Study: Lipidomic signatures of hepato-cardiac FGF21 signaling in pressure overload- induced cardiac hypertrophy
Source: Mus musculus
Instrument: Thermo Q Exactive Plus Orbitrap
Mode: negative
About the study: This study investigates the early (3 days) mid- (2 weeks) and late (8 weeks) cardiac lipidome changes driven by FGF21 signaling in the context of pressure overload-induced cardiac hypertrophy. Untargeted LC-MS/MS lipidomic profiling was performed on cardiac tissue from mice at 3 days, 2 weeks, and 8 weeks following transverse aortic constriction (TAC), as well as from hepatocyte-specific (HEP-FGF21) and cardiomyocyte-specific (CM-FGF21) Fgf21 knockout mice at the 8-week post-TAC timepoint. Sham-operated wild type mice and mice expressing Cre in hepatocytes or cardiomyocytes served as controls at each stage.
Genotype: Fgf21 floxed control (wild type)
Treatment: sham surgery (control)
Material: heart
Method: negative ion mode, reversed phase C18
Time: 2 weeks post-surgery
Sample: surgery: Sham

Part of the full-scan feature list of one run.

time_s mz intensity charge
458 277.0107 6.5e4 -
458 794.5347 6.1e4 -
459 912.4562 1.5e5 -
459 206.9879 1.0e5 -
459 832.5129 8.8e4 -
459 240.9903 8.1e4 -
459 154.9913 8.1e4 -
459 655.0412 6.7e4 -
459 347.0341 6.1e4 -
460 170.9862 1.7e5 -
460 209.0035 1.1e5 -
460 698.5142 8.4e4 -
460 417.0174 7.5e4 -
460 223.0193 6.6e4 -
460 489.0382 6.2e4 -
460 742.5407 1.2e5 -
460 665.0438 6.4e4 -
461 914.4562 2.7e5 -
461 509.0440 6.3e4 -
462 333.0185 9.9e4 -
462 912.5698 7.5e4 -
462 517.0313 6.1e4 -
463 212.9101 1.8e5 -
463 840.5767 1.8e5 1
463 731.4885 1.2e5 -
463 152.9957 9.6e4 -
463 289.0117 7.9e4 -
463 679.0592 7.5e4 -
463 230.9880 7.0e4 -
463 267.0064 8.6e4 -
463 297.1627 8.1e4 -
463 367.0206 6.1e4 -
464 911.5668 1.3e5 -
464 837.5499 8.0e4 -
464 449.0069 7.8e4 -
464 187.1060 7.5e4 -
464 782.5353 7.3e4 -
464 697.0507 6.4e4 -
464 443.0161 6.4e4 -
464 693.0385 6.2e4 -
464 431.0328 6.2e4 -
464 863.4374 1.0e5 -
464 856.5985 8.7e4 -
464 653.0449 7.5e4 -
464 481.0128 7.5e4 -
465 339.0085 1.0e5 -
465 571.0408 7.8e4 -
465 591.0478 6.5e4 -
465 467.0341 6.2e4 -
466 787.5981 2.3e5 1
466 523.0401 8.1e4 -
466 235.0030 7.8e4 -
466 395.0154 6.6e4 -
467 890.4652 2.0e5 1
467 477.0380 7.1e4 -
467 515.0152 6.8e4 -
467 491.0168 6.6e4 -
467 541.0508 6.2e4 -
467 523.0230 6.9e4 -
467 635.0172 6.4e4 -
468 513.0191 9.3e4 -
468 157.8996 7.1e4 -
469 156.9797 2.5e5 -
469 791.5645 2.4e5 -
469 776.5436 1.5e5 -
469 568.4954 8.7e4 -
470 893.4076 8.6e4 -
470 567.0283 8.3e4 -
471 651.0485 7.5e4 -
471 157.0493 7.0e4 -
471 591.0108 6.5e4 -
471 850.4469 1.5e5 -
471 747.1832 1.4e5 1
471 736.5518 1.1e5 -
471 886.4055 1.1e5 -
471 813.5756 1.1e5 -
471 525.0558 6.6e4 -
472 815.5046 1.1e5 -
472 673.0511 8.1e4 -
472 187.9408 6.4e4 -
473 892.4051 1.7e5 -
473 745.8418 1.1e5 -
473 659.0361 7.6e4 -
474 889.4052 1.3e5 -
474 760.5294 1.0e5 -
474 173.0807 7.9e4 -
474 267.0098 7.8e4 -
474 284.9997 6.5e4 -
474 891.4061 1.2e5 -
474 577.0319 8.5e4 -
474 527.0351 7.9e4 -
474 505.0121 7.7e4 -
474 559.0411 7.6e4 -
474 811.5334 7.2e4 -
474 190.8873 6.7e4 -
475 814.5011 2.3e5 -
475 890.4039 1.4e5 -
475 865.4126 8.3e4 -
475 256.9062 6.3e4 -
476 683.0546 8.2e4 -
